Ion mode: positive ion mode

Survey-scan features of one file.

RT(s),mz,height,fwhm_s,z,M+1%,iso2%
541,221.057,4.1e0,2,-,-,-
541,101.011,4.1e0,10,-,-,-
541,139.026,2.0e0,2,-,-,-
541,121.068,2.7e1,9,-,-,-
541,176.976,5.1e0,5,-,-,-
541,160.971,3.7e0,4,-,-,-
542,170.991,3.0e0,5,-,-,-
542,474.258,3.3e1,4,-,-,-
542,404.214,2.3e1,5,-,-,-
542,411.169,3.0e0,5,-,-,-
542,110.526,3.0e0,3,-,-,-
543,141.000,1.2e1,4,-,-,-
543,117.934,4.1e0,4,-,-,-
543,487.240,3.0e0,5,-,-,-
543,241.885,2.3e1,3,-,-,-
543,370.208,3.0e0,8,-,-,-
543,392.278,2.0e0,4,-,-,-
544,112.958,1.1e1,5,-,-,-
544,131.972,5.1e0,6,-,-,-
544,425.158,1.3e1,3,-,-,-
544,100.018,6.1e0,3,-,-,-
544,101.505,5.1e0,4,-,-,-
544,128.040,3.0e0,4,-,-,-
545,130.013,1.0e1,8,-,-,-
545,102.090,5.8e0,5,-,-,-
545,117.929,3.0e0,7,-,-,-
545,184.991,1.3e1,4,-,-,-
546,169.988,1.9e1,3,-,-,-
546,149.030,4.1e0,5,-,-,-
546,325.047,3.0e0,5,-,-,-
546,110.520,4.4e0,5,-,-,-
547,159.962,9.1e0,6,-,-,-
547,487.098,8.1e0,3,-,-,-
547,418.872,2.0e0,4,-,-,-
548,102.037,6.1e0,3,-,-,-
548,153.957,3.0e0,4,-,-,-
549,101.070,7.8e0,4,-,-,-
549,117.965,9.2e0,6,-,-,-
551,171.996,1.4e1,11,-,-,-
551,156.964,8.0e0,3,-,-,-
551,426.134,2.0e0,4,-,-,-
552,419.240,2.3e1,4,-,-,-
552,303.888,1.1e1,5,-,-,-
552,169.990,1.4e1,4,-,-,-
552,113.014,9.1e0,6,-,-,-
552,103.958,3.0e0,6,-,-,-
553,102.090,5.1e0,5,-,-,-
553,124.953,3.0e0,5,-,-,-
553,139.993,2.4e1,18,-,-,-
553,474.258,2.0e1,5,-,-,-
553,144.994,8.1e0,6,-,-,-
553,487.094,6.1e0,4,-,-,-
554,139.988,1.7e1,5,-,-,-
554,112.515,8.1e0,6,-,-,-
554,139.022,4.8e0,6,-,-,-
554,121.065,1.5e1,3,-,-,-
555,114.021,6.1e0,5,-,-,-
556,241.893,1.9e1,5,-,-,-
556,419.231,1.7e1,4,-,-,-
556,196.006,3.0e0,3,-,-,-
556,115.967,2.5e1,25,-,-,-
556,182.985,1.6e1,5,-,-,-
556,165.983,8.1e0,4,-,-,-
557,433.243,1.9e1,5,-,-,-
557,159.968,1.6e1,5,-,-,-
557,117.966,1.3e1,6,-,-,-
558,258.894,1.1e1,5,-,-,-
558,109.017,5.1e0,4,-,-,-
558,142.993,5.1e0,4,-,-,-
559,100.509,2.0e1,4,-,-,-
559,241.886,1.5e1,6,-,-,-
559,101.072,6.1e0,5,-,-,-
560,143.955,8.1e0,6,-,-,-
560,124.957,4.5e0,3,-,-,-
560,420.763,2.0e0,5,-,-,-
560,110.020,3.1e1,22,-,-,-
560,143.964,1.6e1,3,-,-,-
560,140.998,1.0e1,4,-,-,-
561,169.985,2.5e1,5,-,-,-
561,101.511,5.1e0,5,-,-,-
561,100.961,3.0e0,4,-,-,-
561,110.526,3.0e0,4,-,-,-
562,113.020,1.1e1,5,-,-,-
562,112.959,1.0e1,6,-,-,-
562,102.091,4.1e0,5,-,-,-
562,101.008,3.0e0,7,-,-,-
563,111.986,2.1e1,6,-,-,-
563,174.993,2.0e0,4,-,-,-
563,111.525,1.4e1,6,-,-,-
563,153.986,8.1e0,7,-,-,-
563,100.965,3.0e0,8,-,-,-
564,115.970,2.0e1,6,-,-,-
564,139.022,2.0e0,5,-,-,-
564,126.957,6.3e0,11,-,-,-
565,303.889,1.1e1,5,-,-,-
566,131.971,5.4e0,4,-,-,-
566,185.988,4.1e0,4,-,-,-
566,169.980,1.7e1,15,-,-,-
566,158.003,1.1e1,7,-,-,-
566,101.015,6.1e0,4,-,-,-
566,101.070,4.1e0,3,-,-,-
567,112.518,1.4e1,6,-,-,-
568,154.997,1.7e1,6,-,-,-
568,111.521,1.6e1,9,-,-,-
568,143.960,1.5e1,8,-,-,-
569,115.966,1.9e1,7,-,-,-
569,153.992,8.1e0,6,-,-,-
569,146.982,5.1e0,5,-,-,-
569,331.908,2.0e0,4,-,-,-
570,241.896,2.4e1,6,-,-,-
570,127.973,7.1e0,6,-,-,-
570,102.092,6.9e0,7,-,-,-
570,100.017,4.2e0,3,-,-,-
570,184.988,1.7e1,4,-,-,-
571,109.021,5.1e0,4,-,-,-
571,101.010,4.1e0,3,-,-,-
572,130.007,7.5e0,3,-,-,-
572,147.977,5.3e0,4,-,-,-
572,194.122,6.1e0,3,-,-,-
573,538.744,2.0e0,3,-,-,-
573,102.096,5.1e0,4,-,-,-
573,109.983,3.0e0,4,-,-,-
574,275.189,5.1e0,4,-,-,-
574,102.007,3.0e0,6,-,-,-
575,153.993,7.1e0,4,-,-,-
575,188.955,2.0e0,4,-,-,-
576,114.976,1.5e1,2,-,-,-
576,184.990,1.4e1,5,-,-,-
576,143.961,1.2e1,5,-,-,-
576,112.519,1.4e1,4,-,-,-
576,102.013,6.1e0,5,-,-,-
577,143.969,1.2e1,5,-,-,-
577,256.882,2.0e0,4,-,-,-
578,156.972,1.1e1,7,-,-,-
578,101.072,9.0e0,3,-,-,-
579,169.985,1.6e1,5,-,-,-
579,130.008,9.1e0,4,-,-,-
579,108.965,3.0e0,4,-,-,-
579,111.798,2.0e0,6,-,-,-
580,101.508,7.4e0,6,-,-,-
580,274.852,4.1e0,3,-,-,-
580,184.982,1.4e1,7,-,-,-
580,100.013,7.1e0,8,-,-,-
581,115.965,1.8e1,5,-,-,-
581,111.987,1.6e1,6,-,-,-
581,142.990,7.1e0,4,-,-,-
582,110.524,4.5e0,5,-,-,-
582,114.013,3.0e0,4,-,-,-
583,275.213,8.1e0,3,-,-,-
583,143.963,1.8e1,3,-,-,-
583,165.987,8.1e0,4,-,-,-
585,158.008,1.7e1,7,-,-,-
585,102.087,4.1e0,4,-,-,-
586,100.510,2.4e1,12,-,-,-
586,114.973,1.2e1,5,-,-,-
586,274.886,5.1e0,3,-,-,-
586,224.991,3.0e0,4,-,-,-
587,241.886,1.8e1,6,-,-,-
587,184.982,1.7e1,6,-,-,-
587,183.083,1.3e1,3,-,-,-
587,101.074,5.1e0,4,-,-,-
587,142.996,3.0e0,5,-,-,-
587,112.124,3.0e0,4,-,-,-
588,124.953,3.0e0,3,-,-,-
589,154.992,1.7e1,8,-,-,-
589,111.988,1.9e1,6,-,-,-
590,113.017,1.3e1,5,-,-,-
590,101.508,5.1e0,4,-,-,-
591,258.896,1.2e1,4,-,-,-
592,273.896,4.1e0,4,-,-,-
592,306.874,3.0e0,2,-,-,-
592,100.011,7.1e0,4,-,-,-
592,124.957,5.1e0,4,-,-,-
592,102.507,4.1e0,5,-,-,-
592,184.002,4.1e0,7,-,-,-
592,129.952,4.1e0,4,-,-,-
592,112.112,3.0e0,4,-,-,-
592,195.134,2.0e0,6,-,-,-
593,112.965,1.0e1,5,-,-,-
593,155.002,1.1e1,4,-,-,-
595,115.969,1.9e1,3,-,-,-
595,111.523,1.8e1,22,-,-,-
595,116.980,2.0e0,5,-,-,-
596,140.995,1.1e1,6,-,-,-
596,129.125,2.0e0,5,-,-,-
596,113.023,9.1e0,4,-,-,-
596,101.077,4.9e0,6,-,-,-
597,143.960,1.7e1,3,-,-,-
597,114.976,1.4e1,5,-,-,-
597,415.210,1.1e1,5,-,-,-
597,100.015,8.1e0,6,-,-,-
597,124.968,5.1e0,5,-,-,-
597,158.008,1.5e1,6,-,-,-
597,236.174,2.0e0,3,-,-,-
598,199.985,8.1e0,4,-,-,-
598,102.014,4.1e0,4,-,-,-
598,131.971,4.1e0,7,-,-,-
599,139.994,1.9e1,9,-,-,-
599,149.958,7.1e0,3,-,-,-
599,112.959,1.1e1,6,-,-,-
